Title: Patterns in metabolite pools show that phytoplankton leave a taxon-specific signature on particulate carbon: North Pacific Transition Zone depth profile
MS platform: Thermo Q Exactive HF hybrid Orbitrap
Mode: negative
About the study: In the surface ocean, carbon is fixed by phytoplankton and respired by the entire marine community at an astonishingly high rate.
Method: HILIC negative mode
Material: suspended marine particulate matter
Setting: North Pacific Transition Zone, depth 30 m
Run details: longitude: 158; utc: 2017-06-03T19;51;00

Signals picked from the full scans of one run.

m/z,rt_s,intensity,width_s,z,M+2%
173.118,106,2.5e5,6,-,-
60.974,106,2.5e5,27,-,-
227.585,106,2.3e5,15,-,-
132.056,106,2.0e5,5,-,-
366.201,106,1.6e5,11,-,-
249.114,106,1.4e5,5,-,-
379.177,106,1.4e5,26,-,-
167.054,106,1.4e5,12,-,-
221.118,107,3.5e5,5,-,-
125.899,107,2.1e5,41,-,-
123.901,108,5.7e5,55,-,-
221.082,108,3.7e5,5,-,-
207.567,108,2.6e5,5,-,-
365.198,108,5.9e5,14,-,-
245.119,108,3.0e5,7,-,-
274.049,108,2.5e5,7,-,-
195.041,108,2.0e5,5,-,-
183.004,108,1.9e5,5,-,-
130.930,108,1.3e5,19,-,-
79.956,108,1.0e5,7,-,-
214.833,109,2.3e5,9,-,-
89.023,109,1.7e5,65,-,-
78.918,109,1.7e5,13,-,-
256.086,109,1.3e5,18,-,-
177.092,109,1.3e5,6,-,-
207.103,110,4.8e5,7,-,-
203.869,110,4.1e5,92,-,-
479.791,110,2.8e5,7,-,-
199.134,110,1.8e5,8,-,-
160.911,110,1.7e5,17,-,-
351.218,112,4.5e5,9,-,-
227.588,112,2.1e5,7,-,-
199.170,112,1.3e5,10,-,-
101.023,113,1.6e5,58,-,-
265.109,113,9.1e4,5,-,-
195.102,114,2.8e5,6,-,-
223.098,114,1.4e5,7,-,-
328.225,114,1.1e5,5,-,-
60.980,115,1.9e5,6,-,-
323.187,115,1.5e5,8,-,-
381.192,115,1.3e5,24,-,-
151.039,115,1.3e5,9,-,-
137.060,115,9.9e4,6,-,-
185.082,115,8.8e4,6,-,-
560.877,116,1.3e5,9,-,-
277.156,117,5.3e5,10,-,-
61.027,117,3.3e5,20,-,-
163.076,117,2.4e5,6,-,-
60.870,118,6.1e5,12,-,-
86.024,118,3.4e5,9,-,-
117.091,119,1.2e5,7,-,-
133.065,119,1.0e5,7,-,-
279.124,119,1.4e5,5,-,-
201.149,120,2.4e5,7,-,-
144.975,120,1.1e5,18,-,-
82.040,121,2.7e5,11,-,-
191.987,121,2.7e5,7,-,-
92.024,121,1.8e5,7,-,-
72.992,121,1.4e5,7,-,-
348.870,121,1.4e5,16,-,-
237.114,121,1.1e5,4,-,-
363.182,121,8.4e4,11,-,-
242.176,122,5.7e5,6,-,-
207.012,122,3.6e5,4,-,-
185.027,122,2.4e5,7,-,-
120.056,122,1.6e5,11,-,-
124.051,122,1.5e5,16,-,-
181.087,123,2.4e5,7,-,-
137.940,123,1.4e5,21,-,-
249.970,123,1.3e5,18,-,-
98.024,124,1.8e5,35,-,-
314.209,124,1.2e5,7,-,-
76.969,124,1.2e5,5,-,-
127.076,124,9.0e4,6,-,-
171.102,125,3.6e5,13,-,-
112.985,125,2.6e5,11,-,-
145.051,125,2.1e5,6,-,-
82.029,125,2.0e5,25,-,-
145.086,125,1.9e5,5,-,-
287.202,125,1.8e5,5,-,-
79.956,125,1.3e5,9,-,-
60.979,126,3.5e5,6,-,-
331.192,126,2.6e5,7,-,-
117.018,126,8.4e4,7,-,-
117.091,127,1.1e5,11,-,-
383.097,128,3.4e5,6,-,-
129.055,128,3.4e5,13,-,-
179.035,128,1.2e5,4,-,-
116.906,129,3.2e5,5,-,-
118.903,129,2.6e5,5,-,-
158.008,129,1.3e5,15,-,-
213.073,129,1.3e5,28,-,-
130.930,129,1.3e5,12,-,-
176.843,129,8.8e4,5,-,-
261.128,130,4.0e5,11,-,-
263.141,130,3.6e5,11,-,-
61.002,131,4.7e5,7,-,-
560.877,131,1.6e5,21,-,-
143.071,131,1.1e5,5,-,-
138.019,132,4.9e5,5,-,-
61.027,132,3.9e5,17,-,-
154.087,132,2.1e5,12,-,-
137.024,132,2.1e5,4,-,-
316.167,132,1.8e5,7,-,-
88.003,132,1.4e5,11,-,-
60.870,133,6.5e5,6,-,-
199.170,133,1.4e5,6,-,-
149.060,133,1.3e5,5,-,-
183.102,134,4.0e5,8,-,-
367.213,134,2.7e5,9,-,-
60.974,134,1.8e5,7,-,-
64.000,134,1.6e5,10,-,-
99.044,134,1.5e5,13,-,-
167.071,134,1.1e5,6,-,-
93.000,135,5.8e5,5,-,-
167.053,135,1.4e5,16,-,-
79.956,135,1.3e5,15,-,-
300.194,136,3.6e5,8,-,-
92.021,136,3.3e5,5,-,-
61.010,136,2.0e5,54,-,-
227.584,136,2.0e5,9,-,-
401.241,136,1.7e5,5,-,-
163.076,137,3.4e5,12,-,-
330.204,137,3.0e5,8,-,-
215.140,137,2.9e5,5,-,-
371.231,137,2.3e5,9,-,-
281.140,137,1.9e5,5,-,-
337.115,138,4.8e5,4,-,-
327.136,138,4.0e5,5,-,-
199.097,138,3.4e5,13,-,-
135.044,138,2.9e5,5,-,-
131.071,138,2.9e5,4,-,-
247.113,138,2.8e5,7,-,-
157.086,138,2.8e5,5,-,-
316.188,138,2.7e5,5,-,-
160.911,138,1.8e5,119,-,-
158.911,138,1.7e5,34,-,-
125.060,138,1.5e5,15,-,-
140.071,138,1.3e5,7,-,-
187.061,138,1.2e5,5,-,-
110.024,138,1.1e5,8,-,-
169.087,139,5.2e5,5,-,-
100.960,139,4.4e5,5,-,-
357.215,139,3.9e5,5,-,-
173.118,139,3.5e5,5,-,-
143.071,139,3.1e5,5,-,-
286.178,139,2.5e5,8,-,-
157.050,139,2.3e5,17,-,-
272.162,139,1.3e5,5,-,-
235.109,140,4.1e5,5,-,-
201.124,140,3.6e5,11,-,-
101.035,140,2.6e5,11,-,-
151.039,140,1.6e5,19,-,-
101.060,141,5.2e5,10,-,-
123.055,141,1.6e5,20,-,-
61.037,141,1.5e5,13,-,-
139.006,142,2.2e5,13,-,-
107.049,142,8.8e4,16,-,-
61.027,143,3.4e5,6,-,-
136.051,144,1.2e5,13,-,-
148.051,144,1.0e5,9,-,-
256.086,145,1.9e5,14,-,-
206.047,146,2.8e5,38,-,-
143.034,146,1.9e5,35,-,-
137.940,146,1.2e5,12,-,-
171.066,146,9.6e4,8,-,-
60.870,147,6.3e5,5,-,-
145.051,147,2.2e5,14,-,-
134.035,147,2.0e5,19,-,-
78.918,147,1.8e5,35,-,-
157.086,147,9.3e4,16,-,-
107.035,148,6.2e5,5,-,-
61.003,148,4.0e5,23,-,-
132.056,148,3.5e5,10,-,-
99.044,148,1.4e5,5,-,-
167.057,149,6.0e5,527,-,-
209.045,149,3.0e5,12,-,-
348.870,149,1.4e5,5,-,-
61.017,150,5.5e5,4,-,-
91.039,150,1.0e5,10,-,-
96.976,150,8.3e4,5,-,-
250.037,152,1.5e5,44,-,-
60.957,153,2.8e5,8,-,-
60.976,156,1.5e5,10,-,-
192.089,156,1.4e5,8,-,-
144.975,156,1.2e5,12,-,-
64.000,157,1.3e5,13,-,-
81.045,158,1.8e5,55,-,-
88.003,158,1.3e5,24,-,-
249.970,158,1.1e5,12,-,-
107.035,159,6.4e5,5,-,-
124.051,159,2.4e5,19,-,-
227.576,159,2.1e5,27,-,-
120.056,159,2.0e5,27,-,-
82.029,159,1.7e5,10,-,-
158.911,159,1.2e5,12,-,-
119.034,159,9.0e4,8,-,-
199.170,160,1.4e5,23,-,-
125.899,160,2.4e5,24,-,-
241.083,162,1.8e5,24,-,-
